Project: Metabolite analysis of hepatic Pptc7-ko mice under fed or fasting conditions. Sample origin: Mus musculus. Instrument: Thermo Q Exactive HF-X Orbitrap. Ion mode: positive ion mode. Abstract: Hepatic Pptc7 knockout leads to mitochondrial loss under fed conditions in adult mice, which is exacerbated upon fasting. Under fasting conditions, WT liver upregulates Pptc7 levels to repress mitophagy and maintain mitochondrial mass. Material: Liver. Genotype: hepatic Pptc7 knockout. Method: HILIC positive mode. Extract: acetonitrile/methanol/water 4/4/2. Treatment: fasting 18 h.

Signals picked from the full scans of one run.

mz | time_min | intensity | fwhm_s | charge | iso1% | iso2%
171.1492 | 6.42 | 1.0e6 | 25 | - | - | -
138.1026 | 6.42 | 4.6e5 | 66 | - | - | -
177.1386 | 6.44 | 6.3e5 | 62 | - | - | -
448.4147 | 6.46 | 3.4e5 | 14 | - | - | -
724.5283 | 6.47 | 9.3e5 | 16 | 1 | 53 | 14
828.4949 | 6.47 | 2.4e5 | 16 | - | - | -
812.5193 | 6.49 | 1.6e6 | 19 | 1 | 54 | -
814.5351 | 6.50 | 1.3e6 | 18 | - | - | -
112.0873 | 6.50 | 1.1e6 | 4 | - | - | -
332.3160 | 6.50 | 8.4e5 | 12 | 1 | 17 | -
158.1540 | 6.50 | 7.0e5 | 47 | - | - | -
432.3836 | 6.50 | 4.8e5 | 20 | - | - | -
649.5193 | 6.50 | 2.8e5 | 8 | - | - | -
390.3576 | 6.50 | 2.4e5 | 17 | - | - | -
102.0918 | 6.51 | 1.4e6 | 36 | - | - | -
111.0920 | 6.51 | 7.0e5 | 24 | - | - | -
86.0970 | 6.54 | 1.9e6 | 13 | - | - | -
130.1592 | 6.54 | 1.6e6 | 7 | - | - | -
132.0479 | 6.55 | 3.0e6 | 15 | - | - | -
104.1074 | 6.55 | 1.4e6 | 113 | - | - | -
112.0873 | 6.55 | 9.8e5 | 8 | - | - | -
188.1645 | 6.55 | 2.4e5 | 25 | - | - | -
284.0989 | 6.57 | 4.4e5 | 31 | - | - | -
211.0829 | 6.57 | 4.2e5 | 21 | - | - | -
212.0752 | 6.57 | 2.9e5 | 23 | - | - | -
204.1871 | 6.58 | 7.3e5 | 25 | - | - | -
788.5195 | 6.59 | 2.3e6 | 16 | 1 | 51 | -
123.0555 | 6.59 | 1.5e6 | 10 | - | - | -
815.5392 | 6.59 | 5.7e5 | 16 | 1 | 41 | 18
810.5043 | 6.59 | 3.3e5 | 13 | - | - | -
625.5176 | 6.60 | 3.8e5 | 12 | - | - | -
298.2741 | 6.60 | 3.1e5 | 16 | - | - | -
202.8858 | 6.60 | 2.4e5 | 6 | - | - | -
174.0749 | 6.62 | 3.1e5 | 12 | - | - | -
83.0610 | 6.63 | 2.2e6 | 6 | - | - | -
114.0665 | 6.63 | 1.4e6 | 10 | - | - | -
107.9671 | 6.64 | 9.7e5 | 3 | - | - | -
219.1419 | 6.64 | 4.6e5 | 16 | - | - | -
804.4879 | 6.64 | 2.4e5 | 14 | - | - | -
624.5063 | 6.65 | 5.1e5 | 12 | - | - | -
205.9438 | 6.65 | 3.0e5 | 36 | - | - | -
623.5032 | 6.69 | 1.1e6 | 11 | - | - | -
802.4777 | 6.69 | 9.0e5 | 11 | 1 | 55 | -
808.4876 | 6.69 | 6.1e5 | 12 | 1 | 54 | -
199.0013 | 6.69 | 5.3e5 | 40 | - | - | -
289.2567 | 6.69 | 5.2e5 | 50 | - | - | -
784.4926 | 6.69 | 5.1e5 | 14 | 1 | 59 | -
363.3298 | 6.69 | 3.7e5 | 10 | - | - | -
100.0510 | 6.69 | 2.4e5 | 16 | - | - | -
162.1489 | 6.70 | 7.3e5 | 21 | - | - | -
248.0353 | 6.70 | 6.3e5 | 23 | - | - | -
739.5091 | 6.71 | 1.5e6 | 17 | - | - | -
599.5037 | 6.72 | 7.3e5 | 9 | 1 | 47 | -
750.5089 | 6.72 | 2.4e5 | 9 | - | - | -
362.3264 | 6.73 | 1.5e6 | 12 | - | - | -
258.1085 | 6.73 | 2.4e5 | 14 | - | - | -
112.0873 | 6.74 | 9.8e5 | 23 | - | - | -
778.4769 | 6.74 | 3.7e5 | 8 | - | - | -
111.0920 | 6.75 | 1.5e6 | 14 | - | - | -
232.0614 | 6.75 | 1.4e6 | 26 | - | - | -
120.9665 | 6.75 | 7.9e5 | 43 | - | - | -
116.1073 | 6.75 | 3.1e5 | 234 | - | - | -
313.1038 | 6.76 | 5.9e5 | 9 | - | - | -
760.4928 | 6.76 | 5.9e5 | 8 | 1 | 49 | -
434.3993 | 6.77 | 4.1e5 | 10 | - | - | -
237.1089 | 6.77 | 3.7e5 | 12 | - | - | -
289.2931 | 6.77 | 2.9e5 | 32 | - | - | -
139.1230 | 6.77 | 2.7e5 | 25 | - | - | -
126.0664 | 6.80 | 2.8e5 | 18 | - | - | -
130.1592 | 6.81 | 1.7e6 | 14 | - | - | -
247.0938 | 6.81 | 2.2e5 | 55 | - | - | -
332.3310 | 6.82 | 2.6e6 | 24 | - | - | -
124.0871 | 6.82 | 1.9e6 | 11 | - | - | -
148.0249 | 6.82 | 6.4e5 | 9 | - | - | -
601.5188 | 6.82 | 5.9e5 | 8 | 1 | 32 | -
270.3155 | 6.82 | 4.4e5 | 23 | - | - | -
603.5341 | 6.82 | 3.6e5 | 8 | 1 | 42 | -
360.3623 | 6.82 | 3.0e5 | 22 | - | - | -
460.3786 | 6.82 | 2.7e5 | 7 | - | - | -
316.2230 | 6.83 | 1.1e6 | 14 | 1 | 19 | -
265.1005 | 6.83 | 9.4e5 | 9 | 1 | 13 | -
330.3365 | 6.83 | 5.7e5 | 30 | - | - | -
728.5230 | 6.83 | 2.4e5 | 4 | - | - | -
104.1074 | 6.84 | 1.7e6 | 16 | - | - | -
114.0665 | 6.84 | 1.3e6 | 15 | - | - | -
186.9954 | 6.84 | 1.0e6 | 32 | - | - | -
303.3087 | 6.84 | 2.4e5 | 44 | - | - | -
333.3344 | 6.85 | 6.3e5 | 22 | - | - | -
836.5481 | 6.85 | 5.2e5 | 25 | - | - | -
714.5067 | 6.86 | 2.9e6 | 7 | 1 | 46 | -
721.5070 | 6.86 | 1.4e6 | 28 | 1 | 48 | -
736.4899 | 6.86 | 5.4e5 | 14 | - | - | -
752.5216 | 6.86 | 3.2e5 | 24 | 1 | 58 | -
754.4787 | 6.86 | 3.1e5 | 8 | - | - | -
438.1969 | 6.86 | 2.2e5 | 22 | - | - | -
334.2950 | 6.87 | 4.4e5 | 11 | - | - | -
83.0610 | 6.88 | 2.2e6 | 35 | - | - | -
146.0189 | 6.88 | 2.1e6 | 43 | - | - | -
575.5035 | 6.88 | 8.1e5 | 7 | 1 | 38 | -
113.1076 | 6.88 | 3.5e5 | 29 | - | - | -
192.9445 | 6.88 | 2.6e5 | 16 | - | - | -
793.0532 | 6.88 | 2.2e5 | 10 | - | - | -
104.1074 | 6.89 | 1.9e6 | 3 | 1 | 7 | -
473.2647 | 6.89 | 3.0e5 | 27 | - | - | -
259.2826 | 6.89 | 2.7e5 | 25 | - | - | -
867.5399 | 6.89 | 2.3e5 | 12 | - | - | -
200.9967 | 6.89 | 2.2e5 | 38 | - | - | -
314.2882 | 6.90 | 3.2e5 | 17 | - | - | -
107.9672 | 6.91 | 1.5e6 | 7 | - | - | -
102.1282 | 6.91 | 8.4e5 | 8 | - | - | -
272.2946 | 6.91 | 4.7e5 | 38 | - | - | -
138.0549 | 6.91 | 4.3e5 | 15 | - | - | -
169.1336 | 6.91 | 2.6e5 | 16 | - | - | -
238.1437 | 6.91 | 2.5e5 | 9 | - | - | -
212.0951 | 6.92 | 8.8e5 | 176 | - | - | -
257.0743 | 6.92 | 3.1e5 | 14 | - | - | -
218.9432 | 6.92 | 3.0e5 | 20 | - | - | -
86.0970 | 6.93 | 2.4e6 | 14 | - | - | -
265.1546 | 6.93 | 5.9e5 | 10 | - | - | -
124.1123 | 6.93 | 5.5e5 | 33 | - | - | -
313.2847 | 6.94 | 1.3e6 | 25 | - | - | -
332.0964 | 6.94 | 7.7e5 | 7 | - | - | -
144.1383 | 6.94 | 3.6e5 | 13 | - | - | -
690.5071 | 6.94 | 3.3e5 | 8 | 1 | 42 | -
104.1074 | 6.95 | 1.9e6 | 9 | - | - | -
913.5298 | 6.95 | 9.3e5 | 10 | 1 | 52 | -
889.5283 | 6.95 | 6.6e5 | 12 | 1 | 62 | -
502.2934 | 6.95 | 4.4e5 | 17 | - | - | -
268.9984 | 6.95 | 4.3e5 | 14 | - | - | -
305.1893 | 6.95 | 3.4e5 | 14 | - | - | -
204.1419 | 6.95 | 2.5e5 | 9 | - | - | -
257.3032 | 6.95 | 2.4e5 | 10 | - | - | -
170.0924 | 6.95 | 2.3e5 | 25 | - | - | -
191.1543 | 6.95 | 2.3e5 | 21 | - | - | -
356.2793 | 6.97 | 1.7e6 | 14 | 1 | 22 | -
124.0871 | 6.97 | 1.4e6 | 3 | - | - | -
865.5284 | 6.97 | 8.1e5 | 17 | 1 | 56 | -
454.2927 | 6.97 | 6.7e5 | 22 | - | - | -
526.2929 | 6.97 | 6.4e5 | 21 | - | - | -
462.3942 | 6.97 | 4.6e5 | 7 | - | - | -
892.6947 | 6.97 | 4.6e5 | 22 | 1 | 68 | -
480.3086 | 6.97 | 4.0e5 | 8 | - | - | -
216.1232 | 6.97 | 2.9e5 | 20 | - | - | -
929.5050 | 6.97 | 2.6e5 | 11 | - | - | -
238.1050 | 6.97 | 2.4e5 | 18 | - | - | -
262.2376 | 6.98 | 1.7e6 | 9 | 1 | 16 | -
244.2635 | 6.98 | 1.6e6 | 38 | 1 | 18 | -
482.3242 | 6.98 | 6.0e5 | 11 | - | - | -
156.1019 | 6.98 | 5.8e5 | 8 | - | - | -
329.2798 | 6.98 | 2.6e5 | 14 | - | - | -
941.5584 | 6.98 | 2.2e5 | 10 | - | - | -
307.0438 | 6.99 | 2.5e6 | 7 | - | - | -
239.1060 | 6.99 | 5.4e5 | 11 | - | - | -
178.0724 | 6.99 | 4.8e5 | 8 | - | - | -
805.0520 | 6.99 | 4.8e5 | 5 | 1 | 62 | -
537.1687 | 6.99 | 3.7e5 | 7 | - | - | -
559.1512 | 6.99 | 3.6e5 | 5 | - | - | -
208.0825 | 6.99 | 2.9e5 | 8 | - | - | -
837.5484 | 6.99 | 2.9e5 | 23 | - | - | -
829.0522 | 6.99 | 2.6e5 | 4 | - | - | -
463.3976 | 6.99 | 2.5e5 | 5 | - | - | -
342.2637 | 6.99 | 1.2e6 | 7 | - | - | -
267.1160 | 6.99 | 6.8e5 | 11 | - | - | -
343.2955 | 6.99 | 6.8e5 | 6 | 1 | 26 | -
885.5493 | 6.99 | 5.8e5 | 6 | - | - | -
884.5459 | 6.99 | 5.2e5 | 7 | - | - | -
202.9693 | 6.99 | 4.9e5 | 28 | - | - | -
138.0555 | 6.99 | 3.5e5 | 5 | - | - | -
180.1383 | 6.99 | 3.4e5 | 10 | - | - | -
478.2932 | 6.99 | 3.1e5 | 11 | - | - | -
309.0417 | 6.99 | 2.8e5 | 5 | - | - | -
94.0456 | 6.99 | 2.6e5 | 6 | - | - | -
853.5554 | 6.99 | 2.3e5 | 6 | - | - | -
86.0970 | 7.00 | 2.6e6 | 13 | - | - | -
102.1282 | 7.00 | 1.9e6 | 13 | - | - | -
625.5194 | 7.00 | 1.5e6 | 5 | 1 | 43 | -
125.1075 | 7.00 | 1.2e6 | 10 | - | - | -
115.1233 | 7.00 | 1.0e6 | 16 | - | - | -
196.1809 | 7.00 | 9.1e5 | 9 | - | - | -
563.2652 | 7.00 | 7.5e5 | 4 | 1 | 40 | -
240.1019 | 7.00 | 7.2e5 | 9 | - | - | -
231.1703 | 7.00 | 6.2e5 | 25 | - | - | -
931.5277 | 7.00 | 5.2e5 | 5 | 1 | 52 | -
870.5432 | 7.00 | 4.2e5 | 8 | 1 | 60 | -
860.5441 | 7.00 | 4.1e5 | 7 | - | - | -
262.1914 | 7.00 | 3.9e5 | 10 | - | - | -
222.0550 | 7.00 | 3.4e5 | 23 | - | - | -
284.9724 | 7.00 | 3.3e5 | 19 | - | - | -
258.1702 | 7.00 | 3.0e5 | 4 | - | - | -
214.2530 | 7.00 | 2.7e5 | 20 | - | - | -
256.2998 | 7.01 | 1.3e6 | 14 | - | - | -
872.5566 | 7.01 | 4.2e5 | 10 | - | - | -
391.3317 | 7.01 | 2.8e5 | 6 | - | - | -
174.1489 | 7.02 | 1.3e6 | 11 | - | - | -
848.6140 | 7.02 | 7.6e5 | 5 | 1 | 74 | -
651.5345 | 7.02 | 4.4e5 | 5 | - | - | -
902.5748 | 7.02 | 4.2e5 | 4 | - | - | -
816.5492 | 7.02 | 4.1e5 | 4 | 2 | 69 | -
925.5176 | 7.02 | 4.0e5 | 5 | 1 | 49 | -
886.5540 | 7.02 | 3.5e5 | 11 | - | - | -
